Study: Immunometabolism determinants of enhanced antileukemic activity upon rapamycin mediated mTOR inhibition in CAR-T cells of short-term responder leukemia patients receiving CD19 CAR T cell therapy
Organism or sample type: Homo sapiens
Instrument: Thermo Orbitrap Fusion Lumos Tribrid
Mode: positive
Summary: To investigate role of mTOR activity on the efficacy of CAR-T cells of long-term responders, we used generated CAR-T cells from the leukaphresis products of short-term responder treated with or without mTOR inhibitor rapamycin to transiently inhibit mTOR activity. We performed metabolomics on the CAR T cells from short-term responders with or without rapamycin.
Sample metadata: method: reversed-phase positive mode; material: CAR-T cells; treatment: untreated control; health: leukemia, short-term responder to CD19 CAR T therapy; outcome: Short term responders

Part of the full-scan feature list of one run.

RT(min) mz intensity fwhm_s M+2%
9.67 552.5070 5.7e5 4 -
9.67 717.6367 4.7e5 4 -
9.67 717.4934 4.0e5 6 -
9.67 619.1913 4.0e5 4 -
9.67 552.3958 3.5e5 4 -
9.67 1004.4885 3.4e5 4 -
9.67 641.3243 3.4e5 6 -
9.67 1281.8917 3.2e5 5 -
9.67 1255.3580 3.0e5 6 -
9.67 717.3504 3.0e5 4 -
9.67 661.8320 2.9e5 4 -
9.68 130.1590 5.3e5 7 -
9.68 708.0776 4.2e5 5 -
9.71 113.9636 1.7e6 6 -
9.72 850.6034 1.5e6 4 -
9.72 130.1589 1.5e6 2 -
9.72 729.6630 1.4e6 3 -
9.72 638.3306 9.7e5 3 -
9.72 850.4366 9.0e5 6 -
9.72 850.2682 5.7e5 3 -
9.72 638.4556 5.0e5 5 -
9.72 1020.9236 3.9e5 4 -
9.72 594.1067 3.9e5 3 -
9.72 1020.3215 3.0e5 3 -
9.73 617.6981 1.8e6 3 -
9.73 988.7136 1.7e6 3 -
9.73 729.2333 1.6e6 5 -
9.73 729.3766 1.5e6 5 -
9.73 987.7110 1.1e6 3 -
9.73 618.5748 7.4e5 4 -
9.73 1020.7243 5.9e5 3 -
9.73 1020.5228 5.3e5 3 -
9.73 752.2401 3.4e5 4 -
9.73 1234.8876 1.5e6 4 -
9.73 618.4500 1.4e6 3 -
9.73 729.5197 1.4e6 4 -
9.73 729.0901 1.2e6 4 -
9.73 549.5110 1.1e6 4 -
9.73 549.3997 1.1e6 4 -
9.73 1234.6370 9.6e5 4 -
9.73 146.9803 8.9e5 5 -
9.73 549.2883 8.8e5 4 -
9.73 728.9466 7.2e5 5 -
9.73 1234.3868 4.0e5 3 -
9.73 832.4147 3.8e5 3 -
9.74 638.2049 5.9e5 4 -
9.74 729.8059 5.7e5 4 -
9.74 638.0796 4.8e5 5 -
9.74 713.6422 4.0e5 3 -
9.74 549.1769 3.8e5 4 -
9.74 832.2469 2.9e5 4 -
9.77 246.1701 1.6e6 5 -
9.80 128.9507 7.8e5 22 -
9.81 283.1752 1.5e6 5 -
9.81 300.2017 1.5e6 6 -
9.81 305.1573 4.7e5 4 -
9.81 328.2330 4.0e5 4 -
9.82 130.1590 2.0e6 9 -
9.82 316.2119 7.1e5 4 -
9.85 314.1812 2.9e5 5 -
9.91 250.1802 1.6e6 5 -
9.91 125.9862 7.2e5 6 -
9.93 113.9637 1.7e6 37 -
9.93 102.0338 3.3e5 45 -
9.96 118.0862 1.4e6 34 -
9.98 327.2013 1.0e6 5 -
9.98 404.2490 3.0e5 6 -
9.98 349.1832 2.9e5 4 -
9.99 457.2655 3.2e5 6 -
10.00 125.9862 6.6e5 5 -
10.01 113.0960 2.9e5 2 -
10.02 123.0403 3.8e5 9 -
10.02 232.1545 3.0e5 19 -
10.04 139.9822 1.9e6 9 -
10.04 125.0597 6.1e5 6 -
10.04 123.0804 6.1e5 5 -
10.04 115.0753 5.2e5 3 -
10.04 358.2071 4.8e5 5 -
10.04 113.0961 3.5e5 4 -
10.04 123.0997 3.4e5 8 -
10.08 111.0202 4.2e5 53 -
10.09 115.0753 1.0e6 3 -
10.09 248.2221 4.4e5 4 -
10.11 125.9862 7.0e5 7 -
10.11 111.0202 4.3e5 4 -
10.12 123.0997 3.9e5 11 -
10.12 448.2751 3.3e5 6 -
10.14 139.9822 1.7e6 36 -
10.14 371.2274 7.9e5 4 -
10.14 123.0804 6.6e5 7 -
10.17 102.0338 3.0e5 25 -
10.18 130.9664 4.2e5 15 -
10.19 125.9862 6.5e5 5 -
10.19 402.2333 4.5e5 6 -
10.24 123.0804 6.7e5 6 -
10.25 264.1958 1.3e6 4 -
10.25 149.0233 3.2e5 24 -
10.26 415.2537 4.8e5 4 -
10.30 215.1255 1.1e6 8 -
10.30 259.1160 4.2e5 5 -
10.30 193.1435 3.4e5 8 -
10.31 125.9862 7.6e5 6 -
10.31 446.2595 4.9e5 6 -
10.34 111.0202 5.1e5 12 -
10.37 145.0352 7.0e5 9 -
10.37 125.9862 6.5e5 6 -
10.38 476.3064 2.2e6 5 5
10.38 118.0862 1.1e6 7 -
10.40 123.0804 8.3e5 9 -
10.40 128.9507 6.9e5 3 -
10.40 459.2801 3.2e5 5 -
10.41 145.0352 6.6e5 5 -
10.43 490.2857 4.2e5 5 -
10.43 123.0403 4.1e5 163 -
10.47 118.0862 1.2e6 2 -
10.47 111.1168 3.0e5 5 -
10.48 520.3325 1.9e6 5 6
10.48 170.1175 3.2e5 6 -
10.48 503.3060 3.0e5 5 -
10.50 123.0804 1.0e6 11 -
10.50 225.0775 4.6e5 4 -
10.51 240.1807 4.0e5 4 -
10.51 711.9352 3.3e5 6 -
10.52 118.0862 1.1e6 7 -
10.52 125.9862 6.8e5 112 -
10.52 766.8536 5.6e5 3 -
10.52 830.5068 4.5e5 6 -
10.52 766.7768 3.9e5 4 -
10.52 906.0074 3.3e5 5 -
10.52 712.0790 3.1e5 4 -
10.52 1107.0050 3.0e5 3 -
10.53 779.8832 6.5e5 5 -
10.53 1224.3809 6.1e5 4 -
10.53 714.4757 4.9e5 8 -
10.53 534.3120 4.2e5 5 -
10.53 766.6992 4.1e5 3 -
10.53 1224.5237 3.9e5 6 -
10.53 830.6744 3.9e5 6 -
10.53 766.6227 3.7e5 4 -
10.53 1245.2558 3.0e5 3 -
10.54 779.7014 1.8e6 4 -
10.54 857.4699 1.7e6 4 -
10.54 779.6099 1.5e6 4 -
10.54 779.5187 1.5e6 5 -
10.54 714.7264 1.4e6 5 -
10.54 857.5701 1.4e6 3 -
10.54 857.3695 1.4e6 6 -
10.54 952.5205 1.2e6 5 -
10.54 1071.4592 1.2e6 5 -
10.54 714.6429 1.2e6 4 -
10.54 714.5598 1.1e6 5 -
10.54 1071.5849 1.1e6 5 -
10.54 779.7921 9.0e5 5 -
10.54 952.4087 8.9e5 5 -
10.54 1071.3334 8.4e5 5 -
10.54 857.1686 8.0e5 3 -
10.54 779.3365 7.6e5 5 -
10.54 659.9024 7.5e5 3 -
10.54 714.8935 6.5e5 4 -
10.54 952.2978 6.4e5 4 -
10.54 659.8247 5.5e5 5 -
10.54 1224.6664 4.4e5 4 -
10.54 873.4750 3.5e5 4 -
10.54 714.3918 3.2e5 4 -
10.54 1224.2371 3.2e5 5 -
10.54 857.9705 3.1e5 6 -
10.55 779.4278 1.5e6 4 -
10.55 857.2693 1.2e6 6 -
10.55 659.7485 7.4e5 4 -
10.55 952.8550 7.1e5 4 -
10.55 1071.2083 6.7e5 5 -
10.55 779.2444 4.4e5 5 -
10.55 1071.9609 3.7e5 6 -
10.55 659.9792 3.6e5 4 -
10.55 953.1881 3.6e5 5 -
10.55 660.0563 3.1e5 4 -
10.55 1071.0832 2.9e5 5 -
10.56 714.8099 8.9e5 6 -
10.56 145.0352 6.3e5 17 -
10.56 857.7703 4.9e5 5 -
10.56 779.9744 3.3e5 5 -
10.56 715.1450 3.2e5 5 -
10.58 564.3588 1.6e6 5 8
10.58 278.2115 1.1e6 4 -
10.60 283.1154 5.7e5 25 -
10.60 659.6709 5.1e5 6 -
10.63 118.0862 1.0e6 7 -
10.63 123.0804 9.5e5 4 -
10.63 450.2697 3.9e5 5 -
10.64 167.0128 5.7e5 205 -
10.64 278.1598 3.1e5 31 -
10.65 608.3852 1.4e6 5 -
10.65 306.1914 6.8e5 42 -
10.67 265.1049 2.9e5 58 -
10.68 284.2069 4.0e5 4 -
10.69 141.9586 2.0e6 3 -
10.69 110.0200 8.8e5 3 -
10.69 172.9564 4.3e5 3 -
10.69 159.9691 3.3e5 3 -
10.69 111.9683 3.0e5 3 -
10.70 123.0804 1.1e6 4 -
10.70 622.3641 2.9e5 4 -
10.72 652.4112 1.2e6 6 -
10.75 118.0862 9.9e5 3 -
10.76 123.0804 1.2e6 3 -
10.76 450.2698 4.7e5 6 -
10.77 294.1913 6.6e5 33 -
10.77 199.9879 5.7e5 183 -
10.79 348.7224 3.8e5 4 -
10.80 111.0804 8.5e5 6 -
10.80 357.2358 6.2e5 5 -
10.80 696.4375 5.4e5 5 -
10.81 237.1485 1.2e6 6 -
10.82 118.0862 1.1e6 6 -
10.85 111.0202 1.4e6 8 -
10.86 110.0200 1.2e6 3 -
10.86 169.9773 1.0e6 197 -
10.86 379.2489 9.2e5 4 -
10.86 128.9507 8.4e5 104 -
10.86 156.9907 4.4e5 4 -
10.86 370.7354 4.3e5 4 -
10.86 111.9683 4.1e5 4 -
10.86 159.9691 3.4e5 4 -
10.86 131.9743 3.2e5 4 -
10.86 740.4630 3.1e5 5 -
10.87 172.9564 6.4e5 3 -
10.88 292.2274 9.8e5 4 -
10.88 467.8008 9.0e5 2 -
10.88 118.0862 8.9e5 3 -
10.88 490.8169 7.7e5 2 -
10.88 508.8271 6.6e5 2 -
10.88 495.7960 3.2e5 2 -
10.88 216.1595 2.9e5 10 -
10.91 392.7486 3.5e5 5 -
10.92 123.0804 1.4e6 11 -
10.92 401.2619 8.2e5 5 -
10.92 218.1388 5.3e5 6 -
10.94 245.1384 8.7e5 5 -
10.94 285.1312 7.9e5 10 -
10.97 273.1674 1.3e6 7 -
10.97 423.2751 5.8e5 5 -
10.98 123.0804 1.4e6 3 -
10.98 251.1853 1.0e6 6 -
11.00 271.1154 8.2e5 48 -
11.01 287.1473 3.4e5 14 -
11.02 218.2116 6.8e5 5 -
11.04 352.2329 1.3e6 30 -
11.04 109.1011 7.5e5 3 -
11.04 324.2017 4.6e5 15 -
11.04 445.2881 4.4e5 5 -
11.04 274.2013 4.1e5 30 -
11.04 246.1701 4.0e5 12 -
11.04 272.1492 3.8e5 16 -
11.05 123.0804 1.5e6 6 -
11.05 223.0944 4.1e5 9 -
11.06 201.1121 4.6e5 6 -
11.06 467.3009 3.5e5 6 -
11.07 299.1103 1.8e6 4 -
11.07 294.1550 9.1e5 5 -
11.07 322.1860 5.5e5 5 -
11.07 277.1281 4.5e5 6 -
11.08 109.1012 2.0e6 5 -
11.09 321.1309 9.2e5 8 -
11.10 299.1489 7.5e5 10 -
11.11 345.1520 5.1e5 22 -
11.12 186.2217 1.3e6 5 -
11.15 123.0804 1.6e6 4 -
11.16 306.2429 8.1e5 5 -
11.16 434.2747 7.3e5 5 -
11.17 279.1205 4.8e5 23 -
11.17 219.1381 3.9e5 6 -
11.19 274.1649 8.2e5 22 -
11.19 102.1277 3.9e5 163 -
11.20 123.0804 1.7e6 3 -
11.20 315.1438 4.4e5 5 -
11.20 533.3400 3.0e5 3 -
11.25 244.1544 3.6e5 26 -
11.26 330.1911 2.9e5 11 -
11.29 163.1329 1.3e6 4 -
11.29 290.1964 7.4e5 19 -
11.30 185.1150 5.9e5 4 -
11.30 229.1436 5.9e5 10 -
11.30 228.1596 3.4e5 5 -
11.33 434.2747 5.9e5 6 -
11.33 257.1379 3.7e5 26 -
11.36 186.1490 2.9e5 6 -
11.40 246.1337 5.1e5 7 -
11.41 198.1488 8.9e5 4 -
11.41 216.1594 6.3e5 4 -
11.41 229.1072 3.3e5 8 -
11.42 238.1417 3.9e5 4 -
11.42 477.2303 2.9e5 33 -
11.44 123.0804 1.9e6 14 -
11.44 242.1752 1.5e6 6 -
11.44 320.2585 7.4e5 4 -
11.44 282.1677 4.3e5 4 -
11.46 309.2273 1.1e6 6 -
11.46 331.2075 6.4e5 8 -
11.48 260.1857 3.4e5 8 -
11.48 207.1591 2.9e5 4 -
11.52 285.2061 3.3e5 13 -
11.52 183.0781 3.0e5 3 -
11.54 152.0165 1.5e6 5 -
11.55 329.1941 3.4e5 8 -
11.56 237.1104 4.4e5 10 -
11.56 233.0786 3.7e5 4 -
11.57 215.1277 5.8e5 6 -
11.58 253.1618 7.2e5 54 -
11.58 318.2276 5.6e5 13 -
11.59 144.1383 1.3e6 6 -
11.60 332.2251 3.2e5 50 -
11.62 171.1492 4.9e5 23 -
11.64 311.1651 9.3e5 61 -
11.67 327.1598 5.5e5 52 -
11.67 244.1908 5.0e5 22 -
11.69 385.1468 8.3e5 4 -
11.69 335.1466 6.1e5 9 -
11.69 348.2380 5.5e5 18 -
11.69 380.1914 5.4e5 5 -
11.69 334.2741 5.2e5 4 -
11.73 256.1544 3.5e5 10 -
11.74 271.1724 1.7e6 61 -
11.74 217.9567 4.2e5 4 -
11.74 199.1329 2.9e5 13 -
11.75 251.1462 4.1e5 50 -
11.75 273.1694 3.0e5 48 -
11.75 227.1644 2.9e5 14 -
11.77 242.1752 6.8e5 5 -
11.77 264.1572 3.5e5 4 -
11.79 283.1904 1.7e6 16 -
11.80 323.1835 1.3e6 26 -
11.80 102.0338 5.1e5 162 -
11.82 256.1907 1.8e6 6 -
11.82 252.1571 1.6e6 4 -
11.82 262.2377 6.9e5 4 -
11.82 184.1696 5.9e5 4 -
11.82 309.1495 5.8e5 50 -
11.82 1222.4808 2.9e5 5 -
11.83 166.1590 4.4e5 4 -
11.83 296.1836 3.6e5 6 -
11.83 139.0179 3.1e5 138 -
11.84 1222.3388 4.3e5 3 -
11.85 1069.6709 5.6e5 4 -
11.88 222.1468 8.0e5 5 -
11.88 183.1380 3.5e5 7 -
11.88 270.1600 3.4e5 40 -
11.91 258.1700 5.7e5 11 -
11.92 384.2955 7.3e5 6 -
11.93 353.1453 3.6e5 3 -
11.94 367.2689 6.3e5 6 -
11.94 277.1067 5.0e5 5 -
11.94 389.2510 4.3e5 6 -
11.95 315.1795 3.6e5 14 -
11.97 216.1958 8.6e5 4 -
11.97 136.0216 5.1e5 13 -
11.98 183.9886 3.3e5 4 -
11.99 363.1781 4.5e5 16 -
12.00 334.2224 7.2e5 27 -
12.00 318.2792 3.2e5 13 -
12.00 314.1964 3.2e5 9 -
12.02 229.1436 7.4e5 6 -
12.04 382.2800 3.1e5 6 -
12.06 321.1675 1.5e6 34 -
12.06 316.2119 7.7e5 25 -
12.06 241.1799 4.3e5 14 -
12.07 281.1746 1.3e6 38 -
12.07 258.2064 5.7e5 26 -
12.07 272.1857 4.3e5 8 -
12.12 365.1571 3.1e5 97 -
12.15 339.1415 6.0e5 39 -
12.16 213.1484 9.4e5 23 -
12.16 263.1642 8.9e5 23 -
12.16 230.1752 8.8e5 6 -
12.16 466.2279 4.4e5 5 -
12.18 471.1833 8.8e5 5 -
12.18 257.0574 1.6e6 4 -
12.18 274.0839 6.4e5 4 -
12.18 279.0393 5.2e5 5 -
12.18 159.0804 4.9e5 4 -
12.18 318.2793 3.1e5 2 -
12.20 408.2228 7.1e5 14 -
12.20 181.1588 4.7e5 9 -
12.20 268.2272 3.1e5 11 -
12.21 270.1853 1.1e6 4 -
12.21 413.1783 4.7e5 20 -
12.21 208.1696 3.3e5 4 -
12.22 198.1852 1.6e6 4 -
12.22 334.1860 1.2e6 15 -
12.22 180.1748 9.2e5 4 -
12.22 299.1853 4.8e5 35 -
12.24 163.1481 5.1e5 7 -
12.27 227.1643 4.1e5 9 -
12.28 253.1049 5.3e5 5 -
12.29 318.2792 3.7e5 3 -
12.30 214.2529 1.2e6 11 -
12.32 232.1909 4.1e5 4 -
12.33 442.3373 1.6e6 6 -
12.33 200.2373 1.5e6 4 -
12.33 179.1431 5.3e5 13 -
12.33 300.1806 4.8e5 16 -
